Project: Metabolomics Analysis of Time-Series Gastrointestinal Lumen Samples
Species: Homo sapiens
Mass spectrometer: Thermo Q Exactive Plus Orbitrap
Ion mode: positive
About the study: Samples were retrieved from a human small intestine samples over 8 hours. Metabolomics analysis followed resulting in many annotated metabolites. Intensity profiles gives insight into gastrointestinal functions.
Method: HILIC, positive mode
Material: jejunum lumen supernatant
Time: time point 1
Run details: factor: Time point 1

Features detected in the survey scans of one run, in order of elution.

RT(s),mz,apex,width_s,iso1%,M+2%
288,94.0684,1.3e6,5,-,-
288,94.0482,8.4e5,5,-,-
288,94.0701,4.5e5,3,-,-
288,176.1287,4.1e5,4,-,-
288,178.1233,1.5e5,6,-,-
288,78.0340,1.4e5,4,-,-
288,123.1171,1.4e5,4,-,-
289,214.0310,7.0e5,12,-,-
289,455.1171,2.0e5,5,-,-
289,230.1757,2.9e5,5,-,-
289,214.0677,1.5e5,14,-,-
290,77.0388,1.8e6,17,-,-
290,214.0745,6.0e5,13,-,-
290,308.2568,3.3e5,3,-,-
290,574.3595,2.2e5,3,-,-
290,71.5671,1.9e5,3,-,-
290,213.2282,1.5e5,2,-,-
290,71.5682,1.4e5,2,-,-
291,120.0560,2.1e5,4,-,-
291,274.2748,5.1e5,36,-,-
291,233.0639,4.5e5,4,-,-
292,60.0447,1.0e6,17,-,-
292,273.2544,1.7e5,18,-,-
292,246.2436,1.4e5,6,-,-
293,444.3807,1.6e5,10,-,-
293,123.9648,1.3e5,3,-,-
293,163.1333,1.0e6,4,-,-
293,455.1171,4.4e5,4,21,-
293,478.1932,4.1e5,4,19,-
294,268.2643,1.7e6,3,21,-
294,450.1617,5.8e5,5,23,-
294,86.0966,5.5e5,4,-,-
294,308.2568,1.6e5,2,-,-
294,166.0729,2.3e5,4,-,-
294,214.1126,1.7e5,12,-,-
295,114.0916,3.6e5,16,-,-
296,103.1313,1.7e5,22,-,-
297,196.1785,1.4e5,7,-,-
297,116.1437,4.0e5,56,-,-
297,214.1471,6.9e5,15,-,-
297,146.1179,4.4e5,4,-,-
298,313.0902,1.4e6,3,12,-
298,273.0978,4.2e5,3,9,-
299,97.0763,2.8e5,5,-,-
299,362.1624,2.4e5,4,-,-
299,329.0642,1.3e5,4,-,-
299,226.1080,2.0e6,5,12,-
299,182.1183,1.5e5,4,-,-
299,127.0393,1.4e5,6,-,-
300,214.1439,4.0e5,2,-,-
300,327.0486,3.2e5,5,-,-
300,109.0286,3.2e5,5,-,-
300,371.3277,2.8e5,4,30,-
300,324.1663,1.9e5,4,-,-
300,320.1348,1.8e5,6,-,-
300,253.0715,4.5e5,6,17,-
300,92.0371,3.6e5,5,-,-
300,333.1300,1.7e5,4,-,-
301,347.1459,3.5e5,5,-,-
301,118.1229,7.0e5,3,-,-
301,72.0810,2.2e5,37,-,-
301,198.1773,2.2e5,5,-,-
302,124.0872,5.7e5,33,8,-
302,214.0673,1.5e5,13,-,-
302,196.1808,1.3e5,3,-,-
302,450.1618,2.8e5,5,14,-
302,478.1933,2.4e5,4,-,-
302,216.1024,1.5e5,3,-,-
302,152.1075,1.3e5,7,-,-
302,231.1713,1.6e5,3,-,-
303,455.1171,2.1e5,4,-,-
303,143.0820,3.1e5,2,-,-
303,80.0496,2.2e5,29,-,-
303,125.1077,2.2e5,17,-,-
304,214.0344,6.9e5,8,-,-
304,105.0450,2.3e5,20,-,-
304,80.9481,1.4e5,5,-,-
304,86.0966,1.5e5,4,-,-
305,60.0447,1.2e6,10,-,-
305,139.0673,1.2e6,1,8,-
305,182.1041,1.5e5,3,-,-
305,137.0461,1.7e6,4,7,-
305,214.1022,1.3e6,122,-,-
305,253.1242,2.9e5,4,-,-
305,115.0635,2.5e5,3,-,-
305,172.1197,1.6e5,3,-,-
305,502.4048,1.6e5,5,-,-
305,117.4348,1.4e5,3,-,-
306,175.1386,1.2e6,4,-,-
306,136.0485,4.4e5,3,-,-
306,227.1258,3.5e5,3,-,-
306,146.0928,2.6e5,2,-,-
306,297.0833,2.1e5,3,-,-
306,312.2481,1.7e5,4,-,-
306,116.7364,1.6e5,1,-,-
306,252.1265,1.6e5,2,-,-
306,232.1569,1.5e5,2,-,-
306,60.0811,9.8e5,4,7,-
306,255.1453,7.9e5,3,-,-
306,116.0792,4.7e5,3,-,-
